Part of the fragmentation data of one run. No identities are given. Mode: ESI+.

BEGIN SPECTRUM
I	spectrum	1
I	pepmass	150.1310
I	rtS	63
     Mass  Relative
  106.067        18
  107.072        11
  118.066        11
  120.080        49
  121.085         9
  122.019         8
  134.095        73
  135.104       100
  136.107        15
  150.127        18
END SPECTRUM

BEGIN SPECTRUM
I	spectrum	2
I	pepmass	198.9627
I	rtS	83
     Mass  Relative
  114.949        30
  120.953        20
  122.948        45
  134.943        23
  138.951        56
  140.960        23
  156.962       100
  158.966        31
  174.974        37
  176.978        55
END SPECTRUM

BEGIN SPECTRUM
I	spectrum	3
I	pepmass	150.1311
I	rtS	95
     Mass  Relative
   89.939        11
   95.074        11
  105.055         9
  116.933         9
  118.064        12
  120.079        34
  132.068        13
  134.096        69
  135.104       100
  136.111        16
END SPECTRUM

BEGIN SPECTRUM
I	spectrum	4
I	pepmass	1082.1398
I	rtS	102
     Mass  Relative
  144.081       100
  145.085        19
  161.107        32
  162.112        13
  810.687        12
  901.672         5
  921.990         9
  944.662         9
END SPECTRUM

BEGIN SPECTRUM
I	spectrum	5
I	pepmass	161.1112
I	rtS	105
     Mass  Relative
   88.953        20
  101.947        33
  115.054        37
  116.929        14
  116.971        14
  117.056        42
  128.056        15
  143.074       100
  144.080        47
  155.061        15
END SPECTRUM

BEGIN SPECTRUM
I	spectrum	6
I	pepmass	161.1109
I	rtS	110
     Mass  Relative
  103.052        15
  105.072        16
  115.054        44
  117.063        15
  118.060        25
  127.054        15
  142.063        26
  143.074        59
  144.080       100
  145.085        21
END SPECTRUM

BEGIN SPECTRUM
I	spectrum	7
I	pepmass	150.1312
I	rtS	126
     Mass  Relative
  108.081        11
  116.929        14
  117.067        10
  120.080        35
  121.106        11
  134.096        54
  134.938        11
  135.103       100
  136.106        10
  150.129        13
END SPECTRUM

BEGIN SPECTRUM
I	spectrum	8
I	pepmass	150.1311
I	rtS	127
     Mass  Relative
   91.052        11
  107.078        11
  120.080        21
  124.974        13
  132.078        17
  134.096        42
  135.102       100
  136.101        24
  136.118        13
  150.129        22
END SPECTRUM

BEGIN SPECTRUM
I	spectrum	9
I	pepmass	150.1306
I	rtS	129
     Mass  Relative
  106.064         7
  107.072         6
  119.069         7
  120.084        26
  121.084         7
  134.094        39
  134.946         8
  135.104       100
  136.102        12
  150.127        22
END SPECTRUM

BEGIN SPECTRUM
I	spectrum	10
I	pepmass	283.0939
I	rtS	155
     Mass  Relative
   99.986         9
  101.950         8
  136.062       100
  173.049         9
  180.995         8
  182.962        10
  211.945         9
  215.887         8
  223.119         9
  230.927         9
END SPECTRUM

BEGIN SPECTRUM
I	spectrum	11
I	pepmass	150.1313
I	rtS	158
     Mass  Relative
   92.898         8
  106.066         9
  107.068        10
  116.929         9
  120.079        31
  121.093         9
  134.096        77
  135.104       100
  136.107         8
  150.129        13
END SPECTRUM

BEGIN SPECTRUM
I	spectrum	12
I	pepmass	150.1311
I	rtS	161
     Mass  Relative
  105.054         6
  106.063         6
  107.081         6
  120.080        28
  121.082         7
  122.017         6
  124.972         8
  134.096        44
  135.104       100
  136.107        19
END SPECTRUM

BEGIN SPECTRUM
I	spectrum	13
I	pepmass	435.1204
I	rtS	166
     Mass  Relative
  136.061       100
  137.064        14
  216.089        29
  274.943        14
  297.174        17
  317.991        14
  333.140        13
  336.147        14
  348.121        15
  357.150        16
END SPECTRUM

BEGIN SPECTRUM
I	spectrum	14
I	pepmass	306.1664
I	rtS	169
     Mass  Relative
  109.094        67
  116.942       100
  139.047        64
  201.889        64
  229.071        92
  236.130        72
  237.119        73
  238.968        64
  245.912        76
  269.898        70
END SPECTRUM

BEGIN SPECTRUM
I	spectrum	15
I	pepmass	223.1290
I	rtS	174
     Mass  Relative
  101.948        23
  116.936        13
  117.070        36
  119.959        15
  128.056        16
  143.074        25
  144.080       100
  153.976        14
  158.968        26
  176.981        14
END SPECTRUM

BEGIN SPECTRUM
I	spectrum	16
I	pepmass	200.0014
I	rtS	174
     Mass  Relative
  101.949        22
  122.945        34
  138.952        29
  140.958       100
  150.948        24
  152.953        24
  156.961        51
  158.970        76
  176.927        21
  176.978        62
END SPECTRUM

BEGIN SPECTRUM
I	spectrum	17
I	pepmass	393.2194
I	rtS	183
     Mass  Relative
  122.056        81
  136.074        76
  162.091        85
  165.000        77
  191.003        78
  229.975       100
  251.154        81
  266.057        85
  287.090        79
  346.253        90
END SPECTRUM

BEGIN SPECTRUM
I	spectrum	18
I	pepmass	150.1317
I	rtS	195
     Mass  Relative
  104.046         4
  107.070         7
  116.927         5
  120.080        14
  120.925         4
  132.076         5
  134.095        28
  135.104       100
  136.107        15
  150.128         9
END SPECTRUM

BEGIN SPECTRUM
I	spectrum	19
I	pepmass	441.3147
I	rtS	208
     Mass  Relative
  116.068        53
  185.164       100
  186.166        31
  199.179        20
  209.121        21
  213.160        87
  213.978        20
  214.168        30
  229.151        28
  381.961        23
END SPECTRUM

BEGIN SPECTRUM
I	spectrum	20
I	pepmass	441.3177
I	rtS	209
     Mass  Relative
  116.068        38
  117.071        11
  185.164       100
  186.165        13
  213.159        35
  214.161        13
  229.154        23
  230.159        11
  277.921         8
  300.177         9
END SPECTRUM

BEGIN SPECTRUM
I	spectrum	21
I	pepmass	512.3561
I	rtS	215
     Mass  Relative
  120.081        30
  143.118        65
  171.113       100
  199.179        19
  213.161        27
  229.154        35
  230.129        19
  239.171        18
  262.924        20
  284.197        77
END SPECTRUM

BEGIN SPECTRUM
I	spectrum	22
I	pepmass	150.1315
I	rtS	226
     Mass  Relative
  103.054         4
  106.068         7
  106.967         5
  116.930         4
  120.080        22
  125.944         4
  134.097        40
  135.104       100
  136.108        16
  150.130        12
END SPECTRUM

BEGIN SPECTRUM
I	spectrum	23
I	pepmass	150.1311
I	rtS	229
     Mass  Relative
  107.068         9
  108.079         6
  115.051         5
  118.064         8
  119.070         6
  120.079        29
  134.096        74
  135.104       100
  136.107        14
  150.128        26
END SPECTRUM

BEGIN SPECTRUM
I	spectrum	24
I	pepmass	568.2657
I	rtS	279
     Mass  Relative
  106.049        22
  123.061        26
  137.060        33
  250.184        22
  267.081        22
  277.179       100
  278.180        30
  351.219        84
  383.240        52
  565.256        38
END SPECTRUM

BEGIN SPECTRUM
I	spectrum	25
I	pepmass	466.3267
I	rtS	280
     Mass  Relative
  158.081        40
  199.148        27
  209.131        38
  227.142        36
  227.177        29
  319.243        55
  337.252       100
  338.260        27
  412.285        61
  413.291        25
END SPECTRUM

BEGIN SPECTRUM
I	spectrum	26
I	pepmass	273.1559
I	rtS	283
     Mass  Relative
  105.072        54
  107.087        45
  113.988        65
  133.102        39
  171.015        38
  184.062        48
  231.143        45
  235.124        41
  244.131       100
  266.148        52
END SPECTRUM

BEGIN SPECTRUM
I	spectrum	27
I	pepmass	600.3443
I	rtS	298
     Mass  Relative
  107.968        11
  184.073       100
  253.009        12
  269.120        13
  387.182        13
  399.258        13
  469.445        11
  500.118        11
  520.306        11
  597.310        11
END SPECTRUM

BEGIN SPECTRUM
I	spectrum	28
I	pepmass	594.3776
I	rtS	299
     Mass  Relative
  104.105       100
  109.104        39
  184.071        68
  187.107        37
  306.137        42
  383.982        41
  387.163        40
  396.000        39
  399.218        38
  409.101        48
END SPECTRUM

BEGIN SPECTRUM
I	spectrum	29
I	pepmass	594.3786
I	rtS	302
     Mass  Relative
  104.104        52
  132.100       100
  176.998        48
  189.047        52
  275.204        55
  377.223        70
  450.981        59
  452.203        49
  495.270        47
  577.363        51
END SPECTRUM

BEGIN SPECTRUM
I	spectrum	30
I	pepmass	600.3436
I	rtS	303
     Mass  Relative
  104.108        11
  111.044         9
  124.996        10
  181.085         9
  183.175        11
  184.074       100
  253.158        11
  258.113        11
  263.075        11
  580.307        10
END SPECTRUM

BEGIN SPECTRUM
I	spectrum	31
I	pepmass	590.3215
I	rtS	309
     Mass  Relative
  104.106        23
  104.121        21
  184.071       100
  185.073        20
  251.204        22
  289.241        22
  405.302        98
  425.815        22
  443.833        25
  588.365        24
END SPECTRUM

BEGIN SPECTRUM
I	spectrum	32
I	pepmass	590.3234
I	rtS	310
     Mass  Relative
  117.071        19
  179.144        19
  184.075       100
  196.039        18
  205.908        20
  252.136        17
  332.204        19
  405.299        80
  406.293        26
  512.802        18
END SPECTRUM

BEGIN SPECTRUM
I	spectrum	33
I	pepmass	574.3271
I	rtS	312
     Mass  Relative
  104.109        15
  171.067        13
  184.074       100
  258.103        14
  295.158        14
  307.172        14
  357.094        14
  357.158        13
  406.942        14
  448.210        14
END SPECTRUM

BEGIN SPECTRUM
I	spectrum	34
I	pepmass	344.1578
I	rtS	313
     Mass  Relative
  147.030        29
  156.035        81
  158.995        32
  191.042        36
  201.011        31
  228.055        47
  263.120       100
  289.139        24
  293.051        38
  311.066        23
END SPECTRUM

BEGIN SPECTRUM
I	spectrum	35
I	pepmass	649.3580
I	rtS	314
     Mass  Relative
  135.115        46
  145.102        29
  147.118        54
  149.132        32
  173.134        29
  205.191        42
  215.178       100
  233.192        89
  307.230        56
  325.241        58
END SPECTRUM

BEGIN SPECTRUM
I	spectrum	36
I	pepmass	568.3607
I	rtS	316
     Mass  Relative
  104.106         8
  132.101        14
  303.822         5
  306.167         5
  331.101         7
  360.196         5
  362.219         6
  411.834         5
  442.241       100
  443.244        25
END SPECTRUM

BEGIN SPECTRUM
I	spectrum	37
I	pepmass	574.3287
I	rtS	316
     Mass  Relative
  104.104        12
  124.999         7
  132.108         8
  184.073       100
  185.077        12
  202.051        10
  239.088        12
  258.122         8
  427.094         7
  443.792        10
END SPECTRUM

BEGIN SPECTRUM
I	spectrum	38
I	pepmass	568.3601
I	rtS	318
     Mass  Relative
  132.101        78
  178.114        17
  205.163        16
  210.075        15
  306.155        64
  307.149        30
  346.968        15
  361.210       100
  362.205        16
  442.248        20
END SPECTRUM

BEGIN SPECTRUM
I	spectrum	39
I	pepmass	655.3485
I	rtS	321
     Mass  Relative
  105.068        31
  119.086        54
  133.100        34
  145.050        70
  147.116        37
  159.119        42
  169.099        39
  215.179        39
  331.225       100
  493.269        32
END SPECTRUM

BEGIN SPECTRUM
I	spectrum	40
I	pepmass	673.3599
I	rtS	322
     Mass  Relative
  119.083        32
  145.048        35
  145.102        31
  147.115        28
  215.178       100
  229.196        59
  239.179        57
  257.190        61
  331.224        29
  349.238        28
END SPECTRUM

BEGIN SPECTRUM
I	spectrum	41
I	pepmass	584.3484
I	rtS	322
     Mass  Relative
  104.105         7
  181.080         7
  184.074       100
  185.077         9
  258.109        12
  350.174         7
  356.151         8
  357.169         7
  448.883         7
  566.318        11
END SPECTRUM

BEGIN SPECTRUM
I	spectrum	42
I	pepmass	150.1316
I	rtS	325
     Mass  Relative
   91.054         5
  106.063         4
  107.073         6
  108.077         4
  118.064         7
  120.080        21
  134.097        65
  135.104       100
  136.106        19
  150.128        15
END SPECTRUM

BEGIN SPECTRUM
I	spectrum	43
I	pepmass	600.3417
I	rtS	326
     Mass  Relative
  121.102        12
  140.077        13
  156.037        15
  184.074       100
  276.130        15
  313.191        12
  331.088        13
  356.655        15
  482.585        15
  541.274        19
END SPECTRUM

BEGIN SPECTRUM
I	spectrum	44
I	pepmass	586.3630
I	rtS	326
     Mass  Relative
  104.106        15
  105.070         9
  184.074       100
  319.182        14
  329.117         9
  347.109        12
  357.663         9
  370.202        12
  403.283        11
  405.297        25
END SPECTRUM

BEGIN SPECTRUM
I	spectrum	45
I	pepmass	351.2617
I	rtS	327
     Mass  Relative
   91.051        50
   95.082        34
  105.070       100
  107.085        57
  119.084        34
  121.097        35
  131.084        52
  133.099        38
  145.099        53
  175.149        32
END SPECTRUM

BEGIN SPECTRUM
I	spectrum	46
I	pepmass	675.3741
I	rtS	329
     Mass  Relative
  107.083        33
  131.090        24
  145.099        22
  147.118        30
  149.096        30
  149.135        22
  241.195        52
  259.204        71
  333.241        24
  673.342       100
END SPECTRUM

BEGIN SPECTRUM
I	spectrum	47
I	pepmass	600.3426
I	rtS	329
     Mass  Relative
  104.109        19
  129.090        12
  184.075       100
  185.079        17
  239.089        23
  245.947        11
  321.240        11
  392.193        12
  474.217        11
  569.681        12
END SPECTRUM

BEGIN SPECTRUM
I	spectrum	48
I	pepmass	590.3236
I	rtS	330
     Mass  Relative
  125.002         7
  184.072       100
  185.078         8
  331.263        13
  349.278        10
  405.300        81
  406.304        28
  468.256        19
  503.269         9
  588.355         7
END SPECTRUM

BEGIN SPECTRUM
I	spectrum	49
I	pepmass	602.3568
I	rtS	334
     Mass  Relative
  104.104        25
  123.041        17
  125.003        17
  155.106        16
  166.068        17
  184.073       100
  185.076        17
  395.213        19
  404.898        17
  593.185        16
END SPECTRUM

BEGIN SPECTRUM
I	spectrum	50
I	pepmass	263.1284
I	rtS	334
     Mass  Relative
  101.017        27
  111.017        38
  118.027        59
  131.002       100
  143.005        29
  147.030        51
  156.035        83
  191.021        26
  203.023        26
  219.101        35
END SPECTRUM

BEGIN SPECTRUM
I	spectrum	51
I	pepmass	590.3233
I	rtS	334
     Mass  Relative
  104.106        60
  173.017        19
  184.074       100
  306.159        18
  331.262        20
  387.285        16
  405.305        30
  406.309        22
  485.259        25
  588.362        15
END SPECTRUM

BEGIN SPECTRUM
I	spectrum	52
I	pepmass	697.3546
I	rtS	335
     Mass  Relative
  149.091        87
  293.052        77
  355.093        89
  429.244        94
  437.522       100
  439.176        90
  442.230        80
  453.199        79
  469.235        77
  502.312        92
END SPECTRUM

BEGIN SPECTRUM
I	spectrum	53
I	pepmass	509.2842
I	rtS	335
     Mass  Relative
  123.081        70
  133.101        70
  198.054        71
  223.069        70
  249.102        71
  254.134        70
  277.175        71
  309.206       100
  311.109        82
  361.145        83
END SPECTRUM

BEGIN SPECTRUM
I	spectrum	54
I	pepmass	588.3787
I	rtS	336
     Mass  Relative
  104.106        21
  105.106        23
  121.106        13
  158.999        13
  170.106        12
  175.147        13
  184.072       100
  331.261        18
  387.297        13
  572.115        13
END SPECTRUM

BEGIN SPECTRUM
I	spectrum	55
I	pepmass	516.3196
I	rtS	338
     Mass  Relative
  136.051        34
  184.075       100
  229.089        34
  259.134        31
  261.024        33
  275.878        32
  311.172        29
  404.101        32
  512.346        35
  513.333        41
END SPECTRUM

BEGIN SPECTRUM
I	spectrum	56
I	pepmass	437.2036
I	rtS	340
     Mass  Relative
  101.059        57
  147.027        74
  163.004        64
  178.996        72
  191.102       100
  221.155        57
  224.196        67
  235.015        62
  307.158        64
  407.182        60
END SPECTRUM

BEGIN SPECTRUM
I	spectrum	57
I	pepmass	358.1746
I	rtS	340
     Mass  Relative
  147.030        72
  156.034       100
  158.996        29
  219.017        16
  228.056        75
  237.061        41
  277.137        92
  293.053        38
  311.064        26
  335.185        19
END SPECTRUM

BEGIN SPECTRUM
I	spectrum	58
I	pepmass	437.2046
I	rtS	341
     Mass  Relative
   97.066        59
  121.098        59
  125.018        57
  156.035        61
  170.059        58
  231.133        60
  259.098        64
  307.148        58
  353.194        94
  435.274       100
END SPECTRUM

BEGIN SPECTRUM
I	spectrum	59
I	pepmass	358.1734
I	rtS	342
     Mass  Relative
  133.050        20
  147.029        39
  156.038        77
  158.031        21
  171.080        25
  228.058        42
  261.194        21
  277.140       100
  293.056        43
  311.063        24
END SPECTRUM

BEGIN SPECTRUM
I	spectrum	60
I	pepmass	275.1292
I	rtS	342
     Mass  Relative
   98.975        30
  105.070        16
  109.022        18
  112.992        17
  118.027        23
  131.002       100
  147.031        40
  149.013        52
  156.037        91
  158.995        21
END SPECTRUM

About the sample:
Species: Acropora yongei
MS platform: maXis
Study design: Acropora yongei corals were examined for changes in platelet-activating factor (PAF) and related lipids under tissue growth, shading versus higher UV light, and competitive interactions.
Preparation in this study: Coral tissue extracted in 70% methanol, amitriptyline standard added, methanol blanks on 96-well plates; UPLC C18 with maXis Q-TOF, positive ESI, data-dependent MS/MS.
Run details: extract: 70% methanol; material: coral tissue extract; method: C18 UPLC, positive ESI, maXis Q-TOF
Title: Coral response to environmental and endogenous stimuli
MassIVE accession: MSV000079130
